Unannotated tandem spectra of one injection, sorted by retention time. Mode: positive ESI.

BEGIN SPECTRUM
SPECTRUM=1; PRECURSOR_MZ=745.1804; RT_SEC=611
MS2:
438.289 <14>, 447.293 <8>, 467.308 <11>, 467.808 <8>, 496.328 <9>, 525.352 <9>, 525.847 <9>, 725.835 <9>, 737.500 <9>, 745.180 <999>
END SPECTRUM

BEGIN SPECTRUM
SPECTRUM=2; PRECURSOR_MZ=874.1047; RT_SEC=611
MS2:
175.132 <6>, 505.336 <6>, 563.374 <7>, 621.418 <6>, 679.461 <6>, 737.509 <6>, 844.582 <13>, 845.080 <10>, 872.595 <120>, 874.106 <999>
END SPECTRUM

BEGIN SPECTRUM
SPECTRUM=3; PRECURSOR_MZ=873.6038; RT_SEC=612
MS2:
117.091 <7>, 186.123 <6>, 389.250 <6>, 447.293 <7>, 505.335 <7>, 563.376 <7>, 621.418 <7>, 679.459 <7>, 737.499 <5>, 873.603 <999>
END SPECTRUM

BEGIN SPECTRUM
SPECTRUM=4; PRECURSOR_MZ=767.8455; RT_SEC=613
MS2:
226.952 <83>, 362.925 <24>, 744.845 <876>, 745.179 <999>, 745.514 <699>, 745.849 <366>, 746.182 <138>, 746.516 <56>, 764.525 <46>, 765.579 <27>
END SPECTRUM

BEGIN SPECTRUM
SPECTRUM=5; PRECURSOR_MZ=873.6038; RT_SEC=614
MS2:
117.091 <6>, 186.124 <5>, 447.296 <6>, 505.332 <5>, 563.375 <6>, 621.419 <7>, 679.462 <5>, 737.503 <6>, 873.604 <999>
END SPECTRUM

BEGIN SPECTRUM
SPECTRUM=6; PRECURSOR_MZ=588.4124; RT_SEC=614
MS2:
117.091 <640>, 313.201 <586>, 380.242 <664>, 389.250 <999>, 409.768 <758>, 438.286 <559>, 447.294 <991>, 467.310 <786>, 505.337 <893>, 563.377 <817>
END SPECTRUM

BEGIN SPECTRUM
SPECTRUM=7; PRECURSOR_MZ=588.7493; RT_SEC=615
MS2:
175.132 <493>, 331.209 <720>, 351.225 <473>, 389.249 <818>, 409.272 <579>, 438.288 <481>, 445.286 <452>, 447.296 <944>, 505.335 <999>, 563.376 <576>
END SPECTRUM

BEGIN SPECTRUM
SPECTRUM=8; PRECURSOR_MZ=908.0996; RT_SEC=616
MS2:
872.596 <75>, 873.100 <65>, 873.606 <999>, 874.107 <868>, 874.608 <448>, 875.108 <183>, 875.610 <67>
END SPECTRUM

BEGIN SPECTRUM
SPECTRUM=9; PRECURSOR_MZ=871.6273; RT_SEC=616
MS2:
117.091 <665>, 186.125 <654>, 389.252 <739>, 447.293 <937>, 505.335 <957>, 563.375 <990>, 621.419 <956>, 679.460 <999>, 737.503 <867>, 795.545 <718>
END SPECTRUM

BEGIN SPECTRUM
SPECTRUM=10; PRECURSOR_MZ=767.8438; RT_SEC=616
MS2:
226.952 <82>, 744.848 <920>, 745.181 <999>, 745.515 <701>, 745.851 <360>, 746.182 <189>, 746.519 <40>, 764.190 <40>, 764.524 <28>, 765.588 <31>
END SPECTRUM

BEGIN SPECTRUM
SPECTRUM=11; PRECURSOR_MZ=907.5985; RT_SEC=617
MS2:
226.951 <22>, 872.598 <61>, 873.098 <56>, 873.605 <974>, 874.107 <999>, 874.608 <553>, 875.110 <253>, 875.616 <66>
END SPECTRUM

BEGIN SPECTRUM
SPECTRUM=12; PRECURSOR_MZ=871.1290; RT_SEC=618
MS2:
117.091 <658>, 186.125 <641>, 389.252 <574>, 447.294 <835>, 505.335 <887>, 563.378 <990>, 621.419 <909>, 679.460 <999>, 737.499 <728>, 795.544 <611>
END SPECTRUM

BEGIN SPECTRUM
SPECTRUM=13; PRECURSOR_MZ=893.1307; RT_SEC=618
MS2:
117.091 <975>, 175.134 <779>, 186.125 <977>, 389.251 <866>, 447.294 <999>, 505.336 <815>, 563.376 <943>, 621.419 <899>, 679.459 <820>, 795.546 <613>
END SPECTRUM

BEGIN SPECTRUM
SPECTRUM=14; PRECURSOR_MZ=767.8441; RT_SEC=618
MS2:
226.952 <81>, 744.847 <874>, 745.181 <999>, 745.516 <670>, 745.851 <364>, 746.185 <166>, 746.516 <52>, 764.193 <57>, 764.522 <53>, 764.856 <35>
END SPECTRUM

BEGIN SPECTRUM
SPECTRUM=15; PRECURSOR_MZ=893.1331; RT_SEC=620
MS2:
117.091 <776>, 175.133 <919>, 186.124 <935>, 233.175 <595>, 389.253 <700>, 447.292 <999>, 505.335 <868>, 563.377 <701>, 621.419 <786>, 679.460 <738>
END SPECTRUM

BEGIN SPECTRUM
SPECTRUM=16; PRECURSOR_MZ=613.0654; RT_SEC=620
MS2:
317.173 <78>, 590.067 <999>, 590.401 <782>, 590.737 <723>, 591.072 <228>, 591.403 <88>, 609.414 <112>, 609.750 <524>, 610.084 <334>, 610.425 <152>
END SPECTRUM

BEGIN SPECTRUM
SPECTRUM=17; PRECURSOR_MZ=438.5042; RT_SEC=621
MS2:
85.100 <15>, 438.504 <999>
END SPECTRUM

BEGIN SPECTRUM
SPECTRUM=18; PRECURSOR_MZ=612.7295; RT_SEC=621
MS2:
590.065 <446>, 590.402 <454>, 590.735 <239>, 591.071 <92>, 609.074 <58>, 609.416 <806>, 609.749 <999>, 610.085 <616>, 610.419 <260>, 610.753 <67>
END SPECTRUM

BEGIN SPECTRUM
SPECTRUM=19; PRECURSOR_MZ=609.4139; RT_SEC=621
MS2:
129.987 <25>, 158.965 <25>, 226.951 <35>, 590.070 <186>, 590.403 <188>, 590.736 <85>, 591.070 <42>, 606.424 <15>, 607.392 <19>, 609.413 <999>
END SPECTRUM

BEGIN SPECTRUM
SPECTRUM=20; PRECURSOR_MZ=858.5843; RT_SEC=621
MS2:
175.135 <20>, 226.953 <74>, 389.259 <17>, 737.496 <21>, 744.852 <33>, 745.179 <30>, 745.514 <37>, 855.644 <50>, 856.634 <35>, 858.579 <999>
END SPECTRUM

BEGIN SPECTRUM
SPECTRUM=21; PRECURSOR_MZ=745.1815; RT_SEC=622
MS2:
409.267 <9>, 438.291 <9>, 447.294 <7>, 467.310 <10>, 496.331 <9>, 525.351 <8>, 554.375 <5>, 679.460 <6>, 737.503 <7>, 745.182 <999>
END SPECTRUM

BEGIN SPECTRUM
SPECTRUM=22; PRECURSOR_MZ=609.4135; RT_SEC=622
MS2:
129.988 <15>, 158.964 <16>, 216.925 <8>, 226.953 <8>, 265.963 <9>, 505.338 <10>, 590.063 <51>, 590.400 <49>, 590.735 <32>, 609.414 <999>
END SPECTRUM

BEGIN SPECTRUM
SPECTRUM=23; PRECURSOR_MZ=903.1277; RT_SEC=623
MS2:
226.952 <17>, 362.927 <10>, 505.331 <11>, 873.606 <248>, 874.108 <164>, 874.610 <80>, 875.108 <16>, 901.112 <13>, 901.617 <162>, 903.127 <999>
END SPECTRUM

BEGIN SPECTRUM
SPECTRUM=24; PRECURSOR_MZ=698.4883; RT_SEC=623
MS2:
158.965 <189>, 218.922 <71>, 226.953 <446>, 337.103 <183>, 362.929 <85>, 417.227 <79>, 695.508 <52>, 695.556 <58>, 696.468 <71>, 698.490 <999>
END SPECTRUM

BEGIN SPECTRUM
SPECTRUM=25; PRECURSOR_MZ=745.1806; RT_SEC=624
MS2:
380.246 <6>, 409.266 <8>, 438.290 <6>, 447.294 <7>, 467.312 <9>, 496.333 <8>, 525.351 <7>, 737.501 <6>, 745.181 <999>
END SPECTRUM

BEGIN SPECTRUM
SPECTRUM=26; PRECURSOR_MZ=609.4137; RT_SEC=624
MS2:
447.296 <6>, 590.065 <8>, 590.405 <8>, 609.414 <999>
END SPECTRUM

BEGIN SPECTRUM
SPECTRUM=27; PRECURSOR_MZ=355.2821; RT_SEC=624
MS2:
80.949 <52>, 90.976 <238>, 158.965 <97>, 216.922 <62>, 355.282 <999>
END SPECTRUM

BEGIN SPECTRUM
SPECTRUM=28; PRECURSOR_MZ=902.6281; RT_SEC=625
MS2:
226.951 <7>, 389.252 <7>, 505.336 <8>, 563.377 <6>, 621.419 <8>, 679.462 <9>, 873.606 <22>, 874.111 <12>, 874.617 <6>, 902.626 <999>
END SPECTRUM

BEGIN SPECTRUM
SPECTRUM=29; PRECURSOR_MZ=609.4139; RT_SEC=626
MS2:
608.068 <6>, 608.412 <5>, 608.742 <145>, 608.965 <6>, 609.077 <150>, 609.414 <992>, 609.532 <7>, 609.624 <8>, 609.749 <999>, 609.880 <6>
END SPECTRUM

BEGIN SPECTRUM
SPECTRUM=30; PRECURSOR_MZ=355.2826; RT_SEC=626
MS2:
80.948 <98>, 90.977 <125>, 158.964 <79>, 218.921 <40>, 226.952 <51>, 355.282 <999>
END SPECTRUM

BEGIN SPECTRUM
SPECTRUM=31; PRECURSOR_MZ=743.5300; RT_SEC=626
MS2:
380.243 <631>, 389.249 <592>, 409.268 <999>, 438.286 <910>, 467.308 <864>, 467.811 <751>, 496.331 <614>, 496.831 <606>, 525.352 <830>, 737.503 <839>
END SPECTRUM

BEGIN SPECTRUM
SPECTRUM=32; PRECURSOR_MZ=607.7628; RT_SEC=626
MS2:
117.092 <784>, 265.963 <635>, 313.200 <515>, 389.251 <999>, 409.271 <788>, 438.287 <661>, 438.791 <448>, 447.291 <806>, 496.327 <605>, 505.337 <943>
END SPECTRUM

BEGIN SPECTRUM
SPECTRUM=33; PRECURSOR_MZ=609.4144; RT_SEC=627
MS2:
389.252 <6>, 563.378 <6>, 609.414 <999>
END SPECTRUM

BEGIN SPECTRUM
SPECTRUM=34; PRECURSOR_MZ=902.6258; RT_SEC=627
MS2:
175.134 <5>, 186.124 <6>, 447.292 <5>, 505.335 <6>, 563.379 <5>, 621.415 <5>, 679.460 <8>, 737.495 <5>, 902.626 <999>
END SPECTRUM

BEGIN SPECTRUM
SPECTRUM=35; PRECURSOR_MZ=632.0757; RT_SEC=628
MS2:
90.978 <36>, 158.965 <84>, 226.953 <265>, 608.743 <100>, 609.081 <103>, 609.416 <904>, 609.749 <999>, 610.084 <609>, 610.416 <225>, 610.750 <90>
END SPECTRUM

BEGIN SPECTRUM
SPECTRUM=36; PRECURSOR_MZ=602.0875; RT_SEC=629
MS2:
175.133 <295>, 226.952 <294>, 343.224 <425>, 389.252 <253>, 447.294 <275>, 467.312 <259>, 505.334 <230>, 599.401 <839>, 599.732 <999>, 600.070 <497>
END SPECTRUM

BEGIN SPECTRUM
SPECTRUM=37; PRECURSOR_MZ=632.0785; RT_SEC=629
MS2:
158.965 <60>, 226.952 <207>, 608.745 <94>, 609.074 <54>, 609.415 <929>, 609.749 <999>, 610.084 <555>, 610.416 <243>, 610.756 <77>, 611.089 <35>
END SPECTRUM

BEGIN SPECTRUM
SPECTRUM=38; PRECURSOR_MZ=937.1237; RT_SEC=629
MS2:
901.617 <68>, 902.123 <70>, 902.626 <999>, 903.129 <993>, 903.630 <581>, 904.131 <229>, 904.635 <80>, 905.135 <22>
END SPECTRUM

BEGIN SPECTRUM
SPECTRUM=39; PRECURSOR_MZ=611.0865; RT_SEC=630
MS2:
608.743 <67>, 609.078 <69>, 609.414 <999>
END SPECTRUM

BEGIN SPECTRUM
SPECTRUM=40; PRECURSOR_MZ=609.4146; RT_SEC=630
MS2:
447.294 <5>, 609.415 <999>
END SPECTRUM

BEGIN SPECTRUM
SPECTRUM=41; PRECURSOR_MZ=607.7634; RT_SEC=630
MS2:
117.091 <403>, 331.213 <458>, 389.252 <893>, 409.267 <685>, 438.294 <614>, 447.296 <972>, 467.311 <511>, 496.336 <411>, 505.336 <999>, 563.376 <800>
END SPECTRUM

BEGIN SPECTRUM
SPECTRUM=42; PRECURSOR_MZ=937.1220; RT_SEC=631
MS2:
901.624 <44>, 902.123 <29>, 902.627 <999>, 903.129 <960>, 903.532 <25>, 903.630 <536>, 904.131 <219>, 904.634 <54>, 905.136 <21>
END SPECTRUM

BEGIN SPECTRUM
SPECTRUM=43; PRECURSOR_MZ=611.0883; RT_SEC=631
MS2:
608.742 <46>, 609.077 <48>, 609.415 <999>
END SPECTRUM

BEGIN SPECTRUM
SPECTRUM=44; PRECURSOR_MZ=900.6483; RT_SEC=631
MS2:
117.091 <723>, 186.124 <558>, 389.253 <546>, 447.294 <744>, 505.338 <697>, 563.376 <894>, 621.419 <784>, 679.462 <999>, 737.502 <796>, 853.586 <554>
END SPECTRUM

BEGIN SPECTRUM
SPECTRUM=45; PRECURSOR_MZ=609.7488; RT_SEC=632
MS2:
447.293 <6>, 609.749 <999>
END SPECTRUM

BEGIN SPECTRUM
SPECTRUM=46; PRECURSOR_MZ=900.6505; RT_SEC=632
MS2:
117.090 <688>, 175.134 <462>, 389.252 <556>, 447.293 <903>, 505.335 <683>, 563.378 <921>, 621.417 <994>, 679.463 <833>, 737.502 <999>, 795.545 <666>
END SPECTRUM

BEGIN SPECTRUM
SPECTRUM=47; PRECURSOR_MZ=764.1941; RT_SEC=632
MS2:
158.965 <27>, 216.923 <26>, 226.953 <104>, 744.847 <999>, 745.181 <962>, 745.517 <658>, 745.849 <307>, 746.183 <119>, 746.515 <21>, 764.194 <715>
END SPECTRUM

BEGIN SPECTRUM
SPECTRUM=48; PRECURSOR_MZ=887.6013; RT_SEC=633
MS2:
117.092 <27>, 157.126 <32>, 226.953 <50>, 389.254 <31>, 447.293 <49>, 505.335 <41>, 679.456 <40>, 737.494 <40>, 883.673 <28>, 887.602 <999>
END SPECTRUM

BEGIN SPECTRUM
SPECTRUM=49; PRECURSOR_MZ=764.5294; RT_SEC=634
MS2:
226.951 <53>, 744.847 <841>, 745.182 <999>, 745.264 <23>, 745.515 <574>, 745.850 <239>, 746.180 <91>, 746.520 <31>, 762.529 <25>, 764.529 <962>
END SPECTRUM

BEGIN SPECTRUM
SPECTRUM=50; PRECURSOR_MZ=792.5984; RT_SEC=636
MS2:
216.928 <22>, 226.950 <37>, 744.849 <134>, 745.184 <205>, 745.514 <139>, 745.846 <67>, 746.181 <19>, 788.872 <33>, 789.208 <38>, 792.597 <999>
END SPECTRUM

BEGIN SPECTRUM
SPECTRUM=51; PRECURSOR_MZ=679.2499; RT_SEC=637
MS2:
226.954 <38>, 337.106 <493>, 338.109 <80>, 365.137 <999>, 366.140 <234>, 367.147 <23>, 653.104 <25>, 676.470 <20>, 677.470 <49>
END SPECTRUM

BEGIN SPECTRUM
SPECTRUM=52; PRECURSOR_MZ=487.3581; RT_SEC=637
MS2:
80.949 <29>, 90.976 <125>, 148.936 <30>, 158.964 <89>, 216.921 <99>, 226.952 <64>, 485.341 <31>, 485.382 <24>, 487.361 <999>
END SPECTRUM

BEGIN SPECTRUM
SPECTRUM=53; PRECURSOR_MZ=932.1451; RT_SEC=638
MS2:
792.597 <20>, 902.625 <133>, 903.131 <123>, 903.625 <40>, 904.129 <17>, 929.629 <12>, 929.667 <14>, 930.136 <15>, 930.639 <268>, 932.148 <999>
END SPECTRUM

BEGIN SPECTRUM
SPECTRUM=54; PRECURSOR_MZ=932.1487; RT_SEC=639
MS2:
226.952 <7>, 621.420 <7>, 792.595 <7>, 902.622 <54>, 903.129 <47>, 903.637 <20>, 904.136 <9>, 929.638 <11>, 930.638 <214>, 932.146 <999>
END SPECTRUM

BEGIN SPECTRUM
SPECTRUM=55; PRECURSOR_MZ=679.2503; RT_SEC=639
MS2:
158.967 <26>, 216.924 <31>, 226.951 <29>, 337.105 <462>, 338.108 <115>, 365.136 <999>, 366.140 <239>, 367.144 <29>, 677.449 <29>, 677.509 <32>
END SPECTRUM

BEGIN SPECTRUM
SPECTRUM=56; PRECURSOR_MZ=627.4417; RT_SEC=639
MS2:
158.965 <304>, 216.923 <633>, 226.951 <999>, 317.172 <882>, 389.249 <410>, 447.292 <517>, 505.337 <355>, 609.746 <326>, 621.417 <338>, 625.502 <513>
END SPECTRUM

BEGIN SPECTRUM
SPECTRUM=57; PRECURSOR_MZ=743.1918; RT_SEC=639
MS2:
226.951 <999>, 265.965 <716>, 380.246 <569>, 409.269 <756>, 438.293 <806>, 447.298 <529>, 496.329 <641>, 554.369 <647>, 739.499 <599>, 739.836 <742>
END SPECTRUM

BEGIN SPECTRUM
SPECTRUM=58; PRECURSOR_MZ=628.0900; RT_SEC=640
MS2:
158.963 <24>, 216.922 <23>, 226.953 <55>, 317.171 <69>, 389.252 <35>, 438.286 <28>, 447.293 <32>, 505.334 <33>, 621.418 <33>, 628.090 <999>
END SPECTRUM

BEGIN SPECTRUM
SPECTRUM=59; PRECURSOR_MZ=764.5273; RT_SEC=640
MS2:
216.922 <16>, 226.952 <29>, 409.266 <13>, 467.308 <14>, 744.846 <186>, 745.180 <211>, 745.516 <151>, 745.850 <46>, 746.186 <20>, 764.529 <999>
END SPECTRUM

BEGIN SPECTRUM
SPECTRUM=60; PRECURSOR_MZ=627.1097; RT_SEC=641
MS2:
216.923 <569>, 226.951 <999>, 317.172 <731>, 380.247 <490>, 389.250 <481>, 409.268 <399>, 505.333 <531>, 563.374 <482>, 622.423 <385>, 625.505 <424>
END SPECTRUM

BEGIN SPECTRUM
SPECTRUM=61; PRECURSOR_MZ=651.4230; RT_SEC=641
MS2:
226.951 <39>, 337.105 <999>, 338.108 <216>, 628.090 <102>, 628.425 <82>, 628.760 <820>, 629.095 <831>, 629.430 <558>, 629.764 <210>, 630.094 <91>
END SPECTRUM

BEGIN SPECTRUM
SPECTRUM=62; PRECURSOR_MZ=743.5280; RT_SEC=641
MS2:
226.954 <927>, 265.962 <999>, 409.267 <763>, 438.289 <543>, 467.309 <825>, 496.331 <918>, 525.349 <613>, 554.372 <805>, 737.498 <752>, 739.838 <816>
END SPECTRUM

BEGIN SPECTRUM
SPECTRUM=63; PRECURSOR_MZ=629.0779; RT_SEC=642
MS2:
317.162 <9>, 447.280 <5>, 629.077 <999>
END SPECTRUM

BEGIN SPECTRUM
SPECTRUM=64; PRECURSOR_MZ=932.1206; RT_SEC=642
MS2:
447.279 <6>, 505.316 <6>, 563.362 <6>, 621.403 <6>, 679.446 <6>, 737.481 <6>, 930.612 <89>, 932.121 <999>
END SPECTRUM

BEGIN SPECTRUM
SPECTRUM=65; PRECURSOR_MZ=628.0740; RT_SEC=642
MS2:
226.945 <35>, 317.164 <65>, 389.241 <35>, 438.277 <37>, 447.280 <40>, 467.296 <32>, 505.321 <44>, 563.358 <48>, 621.399 <54>, 628.071 <999>
END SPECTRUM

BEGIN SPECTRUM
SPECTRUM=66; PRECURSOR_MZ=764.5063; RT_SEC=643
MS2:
226.946 <19>, 438.274 <11>, 467.298 <8>, 496.313 <8>, 744.828 <92>, 745.160 <97>, 745.493 <62>, 745.827 <31>, 746.169 <10>, 764.506 <999>
END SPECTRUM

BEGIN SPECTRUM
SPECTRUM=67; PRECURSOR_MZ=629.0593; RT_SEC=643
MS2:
628.053 <59>, 628.388 <58>, 628.725 <937>, 629.059 <999>, 629.394 <636>
END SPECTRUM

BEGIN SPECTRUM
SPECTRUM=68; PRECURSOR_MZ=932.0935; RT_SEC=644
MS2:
447.266 <7>, 679.420 <6>, 930.585 <46>, 932.094 <999>
END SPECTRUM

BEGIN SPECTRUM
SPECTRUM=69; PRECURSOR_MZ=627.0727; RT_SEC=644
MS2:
226.940 <719>, 389.228 <941>, 409.243 <599>, 438.262 <606>, 447.265 <889>, 467.283 <709>, 496.304 <579>, 505.307 <820>, 563.342 <999>, 621.382 <991>
END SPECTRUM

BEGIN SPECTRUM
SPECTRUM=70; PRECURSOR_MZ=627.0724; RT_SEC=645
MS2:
216.911 <728>, 226.937 <770>, 380.228 <668>, 389.229 <999>, 409.245 <618>, 438.263 <689>, 447.268 <826>, 505.304 <620>, 563.343 <789>, 621.385 <867>
END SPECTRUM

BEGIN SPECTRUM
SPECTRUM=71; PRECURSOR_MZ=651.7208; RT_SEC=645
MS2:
337.085 <502>, 338.088 <89>, 628.048 <34>, 628.390 <36>, 628.725 <999>, 629.059 <960>, 629.393 <627>, 629.727 <263>, 630.061 <87>, 648.407 <39>
END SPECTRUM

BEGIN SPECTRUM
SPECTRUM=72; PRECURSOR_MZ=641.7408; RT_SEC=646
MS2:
117.084 <353>, 175.123 <424>, 331.191 <307>, 351.206 <274>, 389.229 <921>, 447.269 <999>, 505.304 <637>, 563.344 <881>, 621.382 <725>, 622.385 <374>
END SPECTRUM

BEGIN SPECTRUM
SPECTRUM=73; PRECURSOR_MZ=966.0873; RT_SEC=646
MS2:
226.937 <43>, 930.581 <23>, 931.090 <23>, 931.462 <24>, 931.593 <999>, 931.931 <26>, 932.091 <939>, 932.596 <529>, 933.099 <239>, 933.602 <74>
END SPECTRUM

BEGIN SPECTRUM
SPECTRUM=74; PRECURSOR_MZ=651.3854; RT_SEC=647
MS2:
337.085 <454>, 338.089 <90>, 628.725 <860>, 629.060 <999>, 629.393 <570>, 629.726 <254>, 630.065 <69>, 648.071 <83>, 648.403 <98>, 648.740 <37>
END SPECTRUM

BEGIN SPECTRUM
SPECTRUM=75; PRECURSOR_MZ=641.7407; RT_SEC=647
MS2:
313.181 <377>, 389.229 <670>, 409.244 <363>, 438.262 <344>, 447.269 <999>, 505.307 <947>, 506.308 <337>, 563.346 <808>, 621.382 <906>, 622.385 <387>
END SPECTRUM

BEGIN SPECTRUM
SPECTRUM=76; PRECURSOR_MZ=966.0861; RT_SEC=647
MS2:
226.936 <27>, 931.592 <992>, 931.694 <20>, 932.094 <999>, 932.597 <584>, 933.096 <280>, 933.595 <94>, 934.102 <23>
END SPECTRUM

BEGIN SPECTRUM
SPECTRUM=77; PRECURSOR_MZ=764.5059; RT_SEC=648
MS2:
226.947 <12>, 409.258 <8>, 438.279 <9>, 467.299 <9>, 496.317 <11>, 744.824 <21>, 745.158 <28>, 745.495 <16>, 745.828 <8>, 764.506 <999>
END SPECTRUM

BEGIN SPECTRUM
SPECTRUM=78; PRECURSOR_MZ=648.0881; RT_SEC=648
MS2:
337.095 <584>, 338.099 <81>, 628.743 <999>, 629.077 <905>, 629.412 <462>, 629.745 <152>, 630.080 <31>, 648.091 <598>
END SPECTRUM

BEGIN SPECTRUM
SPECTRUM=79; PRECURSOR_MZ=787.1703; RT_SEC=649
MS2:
226.944 <71>, 763.499 <56>, 763.840 <42>, 764.173 <955>, 764.508 <999>, 764.840 <681>, 765.176 <451>, 765.508 <163>, 765.841 <49>, 785.582 <31>
END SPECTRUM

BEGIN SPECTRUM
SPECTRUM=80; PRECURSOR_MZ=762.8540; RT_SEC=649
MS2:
216.917 <491>, 226.944 <923>, 467.292 <370>, 496.316 <454>, 525.837 <349>, 554.355 <410>, 692.596 <408>, 744.823 <944>, 745.156 <999>, 745.502 <323>
END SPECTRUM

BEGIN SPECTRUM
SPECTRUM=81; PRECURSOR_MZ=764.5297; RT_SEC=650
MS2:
226.954 <10>, 438.291 <10>, 467.310 <9>, 496.334 <8>, 525.353 <8>, 737.504 <7>, 744.844 <14>, 745.181 <14>, 745.517 <12>, 764.529 <999>
END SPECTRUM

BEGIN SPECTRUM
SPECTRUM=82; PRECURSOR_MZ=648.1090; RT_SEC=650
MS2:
226.953 <14>, 337.105 <395>, 338.109 <57>, 628.762 <505>, 629.097 <455>, 629.430 <262>, 629.765 <88>, 630.098 <25>, 648.109 <999>
END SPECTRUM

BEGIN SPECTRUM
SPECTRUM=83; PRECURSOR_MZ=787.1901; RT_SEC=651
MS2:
226.953 <52>, 764.194 <820>, 764.529 <999>, 764.864 <774>, 765.194 <379>, 765.532 <199>, 765.862 <63>, 783.540 <31>, 785.554 <29>, 785.614 <27>
END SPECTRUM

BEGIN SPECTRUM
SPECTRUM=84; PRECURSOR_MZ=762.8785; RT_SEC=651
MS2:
216.923 <424>, 226.952 <999>, 409.267 <478>, 438.287 <553>, 467.312 <625>, 496.329 <390>, 525.353 <415>, 554.373 <353>, 744.852 <432>, 745.182 <530>
END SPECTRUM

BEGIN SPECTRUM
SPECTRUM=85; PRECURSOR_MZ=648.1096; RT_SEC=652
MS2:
337.106 <166>, 338.110 <22>, 438.291 <6>, 467.311 <6>, 621.414 <5>, 628.764 <130>, 629.097 <115>, 629.429 <71>, 629.765 <25>, 648.109 <999>
END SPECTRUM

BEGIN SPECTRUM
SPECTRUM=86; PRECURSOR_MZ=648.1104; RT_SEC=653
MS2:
337.106 <78>, 338.110 <10>, 628.762 <39>, 629.098 <44>, 629.432 <15>, 629.764 <9>, 648.110 <999>
END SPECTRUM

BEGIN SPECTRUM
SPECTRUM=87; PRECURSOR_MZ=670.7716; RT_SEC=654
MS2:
226.954 <83>, 265.961 <37>, 629.096 <33>, 647.438 <172>, 647.775 <233>, 648.111 <999>, 648.447 <922>, 648.777 <579>, 649.114 <267>, 649.450 <76>
END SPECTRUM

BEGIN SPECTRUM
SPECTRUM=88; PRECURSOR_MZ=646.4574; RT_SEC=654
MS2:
117.092 <198>, 337.105 <999>, 389.252 <167>, 409.265 <212>, 438.290 <252>, 447.291 <332>, 467.309 <163>, 563.376 <175>, 628.764 <337>, 629.096 <335>
END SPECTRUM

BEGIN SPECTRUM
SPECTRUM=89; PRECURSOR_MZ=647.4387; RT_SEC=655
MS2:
337.106 <220>, 338.110 <26>, 389.254 <24>, 438.288 <19>, 447.292 <25>, 467.309 <24>, 628.763 <70>, 629.096 <55>, 629.432 <26>, 647.439 <999>
END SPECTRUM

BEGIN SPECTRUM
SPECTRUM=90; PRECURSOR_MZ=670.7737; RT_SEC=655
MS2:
158.964 <23>, 226.952 <40>, 265.964 <33>, 647.438 <110>, 647.771 <180>, 648.111 <922>, 648.444 <999>, 648.779 <683>, 649.114 <256>, 649.450 <94>
END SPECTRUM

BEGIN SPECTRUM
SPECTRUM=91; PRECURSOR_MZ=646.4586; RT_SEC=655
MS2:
337.105 <999>, 380.247 <200>, 389.247 <212>, 438.287 <202>, 447.292 <199>, 467.310 <149>, 505.335 <250>, 621.423 <168>, 628.768 <172>, 629.098 <152>
END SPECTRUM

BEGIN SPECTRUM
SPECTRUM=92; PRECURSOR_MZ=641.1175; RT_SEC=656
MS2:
117.093 <105>, 409.270 <196>, 438.290 <144>, 447.293 <146>, 467.311 <100>, 638.095 <951>, 638.430 <999>, 638.765 <675>, 639.095 <211>, 639.434 <149>
END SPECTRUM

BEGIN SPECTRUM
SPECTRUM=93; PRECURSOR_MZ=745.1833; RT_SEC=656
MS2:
158.964 <47>, 216.926 <40>, 226.953 <153>, 265.962 <93>, 741.514 <24>, 741.589 <51>, 742.588 <47>, 743.500 <48>, 743.606 <25>, 745.184 <999>
END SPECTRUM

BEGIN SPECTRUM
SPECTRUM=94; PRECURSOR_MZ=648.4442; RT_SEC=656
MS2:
337.105 <27>, 628.765 <5>, 648.444 <999>
END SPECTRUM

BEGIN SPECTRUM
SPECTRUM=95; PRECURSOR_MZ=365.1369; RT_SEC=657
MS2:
90.977 <549>, 158.964 <412>, 226.953 <137>, 243.098 <64>, 365.137 <999>
END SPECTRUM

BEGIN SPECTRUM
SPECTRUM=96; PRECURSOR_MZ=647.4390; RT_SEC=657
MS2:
337.105 <257>, 438.290 <42>, 447.294 <55>, 467.312 <34>, 505.335 <38>, 563.377 <33>, 621.420 <48>, 628.763 <43>, 629.099 <35>, 647.438 <999>
END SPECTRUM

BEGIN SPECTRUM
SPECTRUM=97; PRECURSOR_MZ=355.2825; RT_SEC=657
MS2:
80.948 <109>, 82.943 <47>, 90.978 <116>, 158.964 <101>, 216.921 <43>, 218.916 <32>, 355.283 <999>
END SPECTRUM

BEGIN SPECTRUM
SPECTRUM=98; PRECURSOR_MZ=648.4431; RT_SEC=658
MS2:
337.105 <20>, 648.443 <999>
END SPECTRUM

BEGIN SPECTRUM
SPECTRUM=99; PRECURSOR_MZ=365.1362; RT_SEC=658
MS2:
90.977 <450>, 158.964 <424>, 226.953 <196>, 243.102 <77>, 365.136 <999>
END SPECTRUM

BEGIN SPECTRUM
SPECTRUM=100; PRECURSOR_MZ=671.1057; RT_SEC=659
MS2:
647.440 <42>, 647.777 <40>, 648.109 <888>, 648.444 <999>, 648.778 <639>, 649.112 <291>, 649.447 <96>, 649.779 <29>
END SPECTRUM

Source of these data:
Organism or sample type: Homo sapiens
Instrument: impact
Preparation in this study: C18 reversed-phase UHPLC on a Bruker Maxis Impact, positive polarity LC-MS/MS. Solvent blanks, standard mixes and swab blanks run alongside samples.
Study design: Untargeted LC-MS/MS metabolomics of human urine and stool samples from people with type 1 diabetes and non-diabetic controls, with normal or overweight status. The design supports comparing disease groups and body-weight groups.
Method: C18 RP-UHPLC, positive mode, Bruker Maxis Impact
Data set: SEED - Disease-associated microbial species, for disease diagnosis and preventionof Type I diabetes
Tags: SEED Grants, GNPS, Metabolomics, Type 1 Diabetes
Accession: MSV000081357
